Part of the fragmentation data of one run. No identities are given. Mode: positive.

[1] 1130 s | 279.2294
(91.0473,61)
(92.0993,5)
(93.0009,7)
(95.0735,12)
(96.9472,4)
(97.0877,4)
(105.0798,18)
(107.0883,51)
(109.0685,100)
(113.1016,16)
(115.0867,19)
(121.1098,40)
(133.0724,6)
(153.1274,4)
(261.1310,23)
(263.2025,21)
(277.2081,25)

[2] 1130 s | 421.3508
(105.0700,67)
(108.0575,27)
(114.0925,24)
(268.1261,25)
(277.2367,37)
(278.2270,34)
(311.1478,31)
(335.2236,31)
(353.2447,62)
(361.2413,32)
(362.3019,24)
(367.2044,100)
(376.2492,38)
(385.2719,46)
(387.2343,60)
(404.2731,29)
(405.2437,26)
(419.2796,46)

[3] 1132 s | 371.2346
(95.0837,9)
(105.0721,9)
(129.0611,8)
(259.1468,8)
(268.2650,100)
(269.2673,23)
(280.1711,9)
(281.1710,9)
(297.2042,19)
(298.1803,8)
(299.1881,13)
(312.2000,51)
(313.2040,18)
(336.2167,12)
(339.2222,16)
(351.2057,8)
(355.2312,13)
(369.2133,22)

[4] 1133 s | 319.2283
(91.0580,20)
(95.0847,46)
(105.0670,25)
(110.1036,22)
(113.0577,20)
(117.0721,23)
(144.0754,46)
(145.0724,18)
(155.0690,18)
(271.1835,100)
(272.1835,24)
(282.2389,21)
(283.2244,19)
(285.2187,19)
(289.1165,19)
(301.1968,26)
(302.1463,24)
(317.3413,40)

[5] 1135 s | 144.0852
(98.9920,25)
(112.0169,48)
(113.0267,100)
(114.0352,28)
(126.0334,46)

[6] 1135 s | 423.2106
(262.1313,3)
(280.1462,100)
(281.1503,17)
(308.1430,19)
(309.1432,5)

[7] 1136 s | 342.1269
(97.0572,15)
(105.0774,25)
(110.0940,12)
(121.0675,12)
(129.0621,18)
(256.0723,11)
(259.2064,15)
(279.1818,20)
(280.1973,14)
(281.1827,13)
(285.1175,17)
(299.1281,11)
(308.2610,11)
(312.2700,31)
(323.2360,12)
(324.2634,100)
(325.2198,15)
(340.1759,15)

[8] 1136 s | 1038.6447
(286.1641,9)
(300.1918,10)
(371.2486,11)
(381.2427,9)
(386.1982,10)
(399.2558,13)
(442.3521,9)
(454.3033,9)
(457.1883,12)
(470.2995,15)
(471.2978,13)
(518.3243,10)
(541.3337,30)
(551.3293,11)
(569.3622,10)
(611.3232,10)
(708.4604,9)
(1038.6530,100)

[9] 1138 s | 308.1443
(95.0413,28)
(95.1017,32)
(103.0512,25)
(105.0713,64)
(107.0657,28)
(109.0651,55)
(110.0754,25)
(121.0282,32)
(133.0753,35)
(158.0890,35)
(271.2266,32)
(273.2241,28)
(280.1437,100)
(289.1824,42)
(289.3123,35)
(290.0934,28)
(291.1991,36)
(293.1510,35)

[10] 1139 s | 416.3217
(105.0686,32)
(107.0775,50)
(109.1012,27)
(111.0659,29)
(131.0713,26)
(289.1629,28)
(323.2728,27)
(325.2064,37)
(329.1584,53)
(350.1313,25)
(355.3385,33)
(369.2882,28)
(372.2139,35)
(381.2602,32)
(397.1688,30)
(400.1814,48)
(401.2197,100)
(414.1969,47)

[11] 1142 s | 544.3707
(312.1956,9)
(317.2631,6)
(319.2250,6)
(327.2108,13)
(337.1459,6)
(339.1896,9)
(353.1329,5)
(354.2650,7)
(371.2383,10)
(479.3621,5)
(488.3791,8)
(506.3765,9)
(507.3940,8)
(524.3738,8)
(525.2669,6)
(541.4067,6)
(542.3390,11)
(544.3669,100)

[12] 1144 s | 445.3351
(105.0711,20)
(119.0779,15)
(269.1105,40)
(278.1061,15)
(297.1314,18)
(319.2407,19)
(330.1278,34)
(337.2567,37)
(355.2657,35)
(356.1757,27)
(366.2260,14)
(385.2417,13)
(411.2438,15)
(422.1142,13)
(426.2171,23)
(427.3120,100)
(428.3234,50)
(443.2507,19)

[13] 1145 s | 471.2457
(265.1378,17)
(266.1310,20)
(269.1258,15)
(270.1282,17)
(314.1286,15)
(315.1812,17)
(358.1856,37)
(380.3467,28)
(394.1863,17)
(400.2184,16)
(412.2020,100)
(413.2037,28)
(439.2987,18)
(454.2360,19)
(468.3914,20)
(469.2229,30)
(469.3922,31)
(471.2506,46)

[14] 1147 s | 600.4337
(285.1550,23)
(294.2233,17)
(327.1365,17)
(342.1292,18)
(357.2529,30)
(367.1845,20)
(386.1761,16)
(398.1479,19)
(400.0586,20)
(402.1675,21)
(481.6766,16)
(483.3456,19)
(519.3149,17)
(556.2257,21)
(583.2863,23)
(584.3701,18)
(598.3621,33)
(600.4357,100)

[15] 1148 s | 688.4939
(283.1793,64)
(306.1400,73)
(309.0141,75)
(333.1905,73)
(358.1511,62)
(408.2415,63)
(428.1615,76)
(430.1510,63)
(435.3506,58)
(445.2007,55)
(451.3181,59)
(485.2894,60)
(489.2371,60)
(497.3074,72)
(514.1742,62)
(670.4575,61)
(672.6171,68)
(686.3071,100)

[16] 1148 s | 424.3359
(105.0724,15)
(110.0583,12)
(280.1451,89)
(281.1442,21)
(282.1469,9)
(308.1407,31)
(313.0695,8)
(335.2680,38)
(353.2876,100)
(354.2834,28)
(355.2724,37)
(367.0703,21)
(368.0604,9)
(371.2932,54)
(372.3038,15)
(373.2792,27)
(391.2892,10)
(407.2984,10)

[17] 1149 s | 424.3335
(105.0724,14)
(117.0961,12)
(119.0901,10)
(280.1456,63)
(281.1435,19)
(308.1477,26)
(335.2769,47)
(336.2701,8)
(353.2855,100)
(354.2854,43)
(355.2765,32)
(367.0659,12)
(371.2926,75)
(372.2972,14)
(373.2761,18)
(389.2665,7)
(407.3000,19)
(408.2910,9)

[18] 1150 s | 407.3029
(98.0584,7)
(105.0748,16)
(108.0844,6)
(109.0683,15)
(119.0864,7)
(130.0699,10)
(302.2231,7)
(303.2224,10)
(325.2515,26)
(326.2583,9)
(353.2559,46)
(355.2484,25)
(370.2504,6)
(371.2622,100)
(372.2614,40)
(373.2625,11)
(389.2516,16)
(405.3356,11)

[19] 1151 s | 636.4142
(95.0856,18)
(107.0818,14)
(121.1020,13)
(327.1833,13)
(329.1985,15)
(350.1898,12)
(370.1833,12)
(374.2049,15)
(379.3364,45)
(384.1402,15)
(397.3455,30)
(425.3484,100)
(426.3453,47)
(443.3426,15)
(456.2024,16)
(523.4932,17)
(618.2973,16)
(633.2394,14)

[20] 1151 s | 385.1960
(105.0607,2)
(109.0660,2)
(111.0284,2)
(296.2820,2)
(300.1032,3)
(312.0996,8)
(313.1001,60)
(314.1049,11)
(315.1228,2)
(327.1122,5)
(331.2446,2)
(350.2183,2)
(351.2817,2)
(366.2056,4)
(368.2066,4)
(383.1829,8)
(383.3530,2)
(385.1968,100)

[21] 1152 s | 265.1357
(94.0645,2)
(95.0821,2)
(103.0566,3)
(104.8994,2)
(105.0737,2)
(108.0839,9)
(115.0554,20)
(116.0553,2)
(119.0886,2)
(120.0736,2)
(130.0702,3)
(133.1062,2)
(144.0813,2)
(155.0612,2)
(157.1246,2)
(170.0850,2)
(247.1273,3)
(265.1329,100)

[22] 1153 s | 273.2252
(91.0543,26)
(93.0677,15)
(95.0831,49)
(103.0618,8)
(105.0712,100)
(106.0690,7)
(107.0868,44)
(109.1041,14)
(115.0541,14)
(117.0693,16)
(119.0923,18)
(121.0992,15)
(128.0643,11)
(129.0711,14)
(135.1208,21)
(255.2071,17)
(256.2132,13)
(273.2228,49)

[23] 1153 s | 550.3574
(337.2356,5)
(350.2256,5)
(355.2614,5)
(414.3033,6)
(435.3411,11)
(495.3465,5)
(496.3253,14)
(497.3600,15)
(498.3351,6)
(514.3496,9)
(515.2214,6)
(515.3708,5)
(532.3549,15)
(533.3598,10)
(534.3676,7)
(547.3688,7)
(548.2869,10)
(550.3638,100)

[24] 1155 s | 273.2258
(91.0523,53)
(93.0651,13)
(95.0834,23)
(103.0554,14)
(105.0706,100)
(106.0734,8)
(107.0864,37)
(109.1039,14)
(115.0558,16)
(117.0707,21)
(119.0886,20)
(128.0651,9)
(129.0729,13)
(131.0867,13)
(135.1158,10)
(143.0897,8)
(255.2090,10)
(273.2230,28)

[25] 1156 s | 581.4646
(91.0514,4)
(93.0686,3)
(95.0838,5)
(105.0705,13)
(107.0864,11)
(109.1035,5)
(119.0868,8)
(121.1023,3)
(131.0885,4)
(133.1036,5)
(135.1208,6)
(145.1036,2)
(147.1192,3)
(255.2124,8)
(273.2241,100)
(274.2267,24)
(275.2301,3)

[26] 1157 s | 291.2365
(91.0441,31)
(95.0822,56)
(98.0631,34)
(105.0716,100)
(107.0757,54)
(108.0576,55)
(109.0919,31)
(115.0512,49)
(118.0722,64)
(126.0224,56)
(144.1045,37)
(150.1182,30)
(158.0710,46)
(263.1162,42)
(273.1729,39)
(274.1229,36)
(274.2033,34)
(275.2080,67)

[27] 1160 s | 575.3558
(111.0422,14)
(339.2882,17)
(343.2008,9)
(350.1194,10)
(372.1806,12)
(377.1339,9)
(399.2620,11)
(401.2295,39)
(414.3029,100)
(415.3066,22)
(432.3218,24)
(539.3256,22)
(541.3395,10)
(557.3511,26)
(558.3616,34)
(559.3412,14)
(573.3241,9)
(575.3610,95)

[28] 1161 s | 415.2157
(111.1243,15)
(119.0843,19)
(269.0844,16)
(292.0368,16)
(300.1632,26)
(339.2653,15)
(345.2915,22)
(356.1692,20)
(359.2509,19)
(363.2889,29)
(371.2423,20)
(379.2653,16)
(395.2427,24)
(396.2257,25)
(398.1541,19)
(398.2747,18)
(413.0940,20)
(413.2946,100)

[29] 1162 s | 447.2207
(105.0790,19)
(195.0637,11)
(269.0919,12)
(287.0789,12)
(291.1219,13)
(305.1543,13)
(331.1279,18)
(339.2583,12)
(352.1370,12)
(359.1468,13)
(387.2298,17)
(413.3012,14)
(414.3095,15)
(427.3264,17)
(428.2916,13)
(432.2110,16)
(445.2740,43)
(447.2227,100)

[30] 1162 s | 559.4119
(105.0629,6)
(309.2044,5)
(320.1970,6)
(337.1652,5)
(339.1503,6)
(354.2121,6)
(357.1440,6)
(360.1084,5)
(396.2904,7)
(414.3033,6)
(432.2963,6)
(481.4091,5)
(499.3857,20)
(500.3871,8)
(523.3336,5)
(545.4006,5)
(557.3253,7)
(559.4053,100)

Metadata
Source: Micromonospora craterilacus
MS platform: micrOTOF-Q II
Preparation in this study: Cultivation in A1 liquid medium, ethyl acetate extraction, LC-MS on micrOTOF-Q II.
Sample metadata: medium: A1 liquid medium; extract: ethyl acetate; material: culture extract
Title: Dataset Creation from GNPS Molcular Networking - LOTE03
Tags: Marine, Bacteria
MassIVE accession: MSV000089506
